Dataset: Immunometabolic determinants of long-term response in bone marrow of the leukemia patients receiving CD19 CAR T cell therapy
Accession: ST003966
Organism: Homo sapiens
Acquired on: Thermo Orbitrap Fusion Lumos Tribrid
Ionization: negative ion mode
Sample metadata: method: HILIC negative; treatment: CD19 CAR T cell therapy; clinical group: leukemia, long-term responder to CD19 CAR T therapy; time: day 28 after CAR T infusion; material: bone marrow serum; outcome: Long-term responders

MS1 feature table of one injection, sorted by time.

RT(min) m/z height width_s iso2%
2.79 213.0171 3.0e5 25 -
2.80 171.0564 3.8e5 56 -
2.80 146.0247 1.8e5 56 -
2.80 195.0874 1.5e5 13 -
2.80 309.1192 1.3e5 22 -
2.80 226.1449 7.1e4 101 -
2.81 135.0662 2.2e5 13 -
2.81 215.0142 1.1e5 27 -
2.83 349.2022 3.6e5 17 -
2.83 96.9423 1.3e5 84 -
2.84 197.0680 1.0e6 33 -
2.84 471.2425 5.2e5 20 -
2.84 140.0101 3.0e5 14 -
2.84 227.9732 2.3e5 230 -
2.84 288.0026 1.7e5 94 -
2.84 206.1550 1.1e5 112 -
2.85 112.0153 3.3e5 107 -
2.86 99.0451 2.8e5 15 -
2.86 297.0663 1.3e5 17 -
2.87 151.9482 5.8e5 64 -
2.87 177.0405 5.4e5 33 -
2.87 235.1214 3.2e5 79 -
2.87 117.0193 2.1e5 129 -
2.87 237.0616 1.4e5 30 -
2.87 97.0043 8.8e4 14 -
2.87 207.0510 7.1e4 97 -
2.88 131.0350 9.7e5 38 -
2.90 112.9891 2.9e5 23 -
2.91 118.9922 1.4e5 76 -
2.91 245.1394 9.6e4 40 -
2.94 407.1691 1.0e5 49 -
2.94 292.1918 1.2e5 50 -
2.97 178.2947 7.3e4 12 -
2.98 151.0401 4.6e5 36 -
2.98 80.9651 3.5e5 100 -
2.98 223.0284 2.6e5 99 -
2.98 107.0502 9.3e4 12 -
2.98 295.1818 8.9e4 45 -
2.98 249.1860 7.4e4 61 -
2.99 352.2131 2.3e5 88 -
3.05 160.9374 1.3e5 14 -
3.05 300.0306 1.1e5 29 -
3.08 121.9917 1.1e5 81 -
3.09 85.0659 1.0e5 20 -
3.10 165.0557 7.8e5 23 -
3.10 164.0353 2.5e5 34 -
3.15 112.9879 3.5e5 16 -
3.15 131.0743 8.1e4 30 -
3.16 215.1288 7.2e4 69 -
3.17 281.1241 7.3e4 24 -
3.19 89.0268 9.3e4 28 -
3.19 147.9465 1.4e5 77 -
3.21 307.0844 9.4e4 10 -
3.25 99.0088 5.8e5 7 -
3.25 101.0244 5.7e5 37 -
3.25 110.0247 8.3e4 29 -
3.26 415.1151 8.2e4 28 -
3.29 112.9882 2.4e5 6 -
3.30 288.0089 2.5e5 64 -
3.30 93.0094 1.6e5 3 -
3.30 288.0185 8.1e4 84 -
3.30 742.5409 7.1e4 20 -
3.31 365.1971 9.2e4 13 -
3.32 288.0025 1.6e5 62 -
3.33 149.0244 2.3e5 64 -
3.36 182.0459 1.2e5 16 -
3.37 138.0560 6.2e5 13 -
3.38 102.0098 1.8e5 13 -
3.38 300.0397 8.5e4 25 -
3.39 243.0641 1.3e5 14 -
3.39 320.0737 7.0e4 13 -
3.40 307.0672 1.5e5 23 -
3.40 317.0992 1.0e5 16 -
3.42 207.0874 6.2e5 16 -
3.44 293.0541 1.2e5 14 -
3.44 281.0892 3.8e5 14 -
3.44 100.0121 8.0e4 23 -
3.45 227.9998 2.3e5 23 -
3.45 259.9952 1.1e5 18 -
3.45 94.0298 7.5e4 34 -
3.46 87.0451 5.5e5 13 -
3.46 178.2966 9.3e4 5 -
3.46 226.0124 8.3e4 24 -
3.46 175.0248 7.3e4 21 -
3.47 85.0295 4.8e5 93 -
3.47 145.0142 3.2e5 23 -
3.47 83.0138 3.1e5 24 -
3.47 365.0363 1.6e5 14 -
3.47 251.0409 7.1e4 23 -
3.48 111.0088 1.1e6 24 -
3.50 347.0257 3.2e5 15 -
3.50 102.0196 1.3e5 36 -
3.50 213.1132 1.2e5 40 -
3.50 190.0358 1.2e5 21 -
3.51 359.9792 3.1e5 18 -
3.51 485.2034 1.9e5 21 -
3.52 124.9880 7.8e4 23 -
3.53 147.0299 1.3e5 44 -
3.54 295.0307 9.9e5 23 -
3.54 309.0829 7.6e5 57 -
3.54 236.0048 3.7e5 21 -
3.54 291.0722 3.1e5 56 -
3.54 277.0201 2.8e5 30 -
3.54 314.1112 2.1e5 25 -
3.54 174.0125 1.4e5 19 -
3.54 288.9294 1.4e5 19 -
3.54 208.9856 1.3e5 24 -
3.54 189.0041 1.3e5 17 -
3.54 290.9450 9.5e4 15 -
3.54 179.0348 9.2e4 33 -
3.54 270.9458 7.2e4 21 -
3.55 233.0303 1.6e5 65 -
3.55 255.0122 8.3e4 18 -
3.56 158.9430 1.6e5 44 -
3.56 178.2968 7.3e4 5 -
3.57 269.0700 1.2e5 17 -
3.57 181.0119 1.1e5 19 -
3.57 341.1104 8.9e4 14 -
3.58 130.0227 8.3e4 65 -
3.58 149.9447 7.6e4 72 -
3.59 160.9356 8.0e5 35 -
3.59 135.0663 1.7e5 15 -
3.60 184.0000 9.3e4 21 -
3.60 407.2805 8.3e4 17 -
3.61 246.5766 3.6e5 25 -
3.61 194.9059 1.3e5 7 -
3.61 296.0346 9.5e4 23 -
3.61 132.8678 8.0e4 39 -
3.61 216.8537 7.1e4 35 -
3.62 160.0404 1.3e5 52 -
3.64 280.6221 1.0e5 58 -
3.67 124.0403 2.2e5 24 -
3.68 247.0728 1.1e5 19 -
3.69 161.9356 1.1e5 34 -
3.69 134.0472 2.1e5 17 -
3.69 158.9468 1.2e5 54 -
3.71 195.1390 7.8e4 105 -
3.72 257.9474 7.8e4 70 -
3.72 285.8879 7.3e4 33 -
3.75 133.0506 3.7e5 35 -
3.75 158.9451 2.0e5 64 -
3.75 266.9945 7.3e4 22 -
3.77 174.9340 1.7e5 106 -
3.77 579.3506 1.6e5 49 -
3.77 204.0871 7.1e4 26 -
3.78 227.1289 3.1e5 21 -
3.78 253.0566 1.4e5 16 -
3.78 187.0193 1.3e5 16 -
3.79 209.0666 8.9e5 19 -
3.79 71.0138 5.0e5 50 -
3.79 257.9837 1.3e5 19 -
3.80 268.1120 7.4e4 18 -
3.81 190.0510 1.3e5 19 -
3.82 185.0222 3.8e5 17 -
3.82 263.0387 7.2e4 21 -
3.83 98.0247 1.6e5 41 -
3.83 253.0193 8.7e4 22 -
3.83 281.1240 8.4e4 29 -
3.84 163.0612 1.7e5 30 -
3.84 89.0261 1.4e5 57 -
3.84 89.0268 1.1e5 54 -
3.84 272.1369 7.5e4 12 -
3.85 598.3373 2.4e5 24 -
3.85 116.9323 2.3e5 48 -
3.85 626.3690 1.1e5 24 -
3.85 210.0700 8.2e4 18 -
3.85 161.0356 7.1e4 97 -
3.86 313.1195 2.2e5 19 -
3.86 200.1292 7.6e4 18 -
3.87 199.0588 3.6e5 28 -
3.87 121.0777 9.9e4 39 -
3.87 78.9859 7.2e4 11 -
3.88 290.9688 1.1e5 24 -
3.88 263.9497 1.1e5 32 -
3.88 409.2364 7.0e4 33 -
3.89 165.0227 2.9e5 14 -
3.89 215.0020 1.8e5 54 -
3.89 538.3521 1.0e5 42 -
3.89 212.0023 9.9e4 47 -
3.89 599.3409 9.7e4 16 -
3.89 624.3530 7.4e4 31 -
3.90 103.0037 7.8e5 46 -
3.90 75.0087 7.0e5 40 -
3.90 613.3925 8.3e4 27 -
3.91 223.0823 1.1e5 31 -
3.91 173.0819 7.5e4 83 -
3.92 192.0232 1.1e5 46 -
3.92 118.0145 7.8e4 50 -
3.93 199.9782 1.3e5 22 -
3.93 331.9843 1.1e5 27 -
3.93 217.0030 7.9e4 53 -
3.94 275.0944 8.4e4 3 -
3.95 568.3627 1.1e5 49 -
3.95 283.9994 9.7e4 26 -
3.95 591.3914 8.1e4 19 -
3.95 167.0350 7.0e4 3 -
3.96 257.1010 1.3e5 21 -
3.96 300.0307 1.2e5 18 -
3.96 640.4207 1.2e5 24 -
3.96 638.4049 8.1e4 24 -
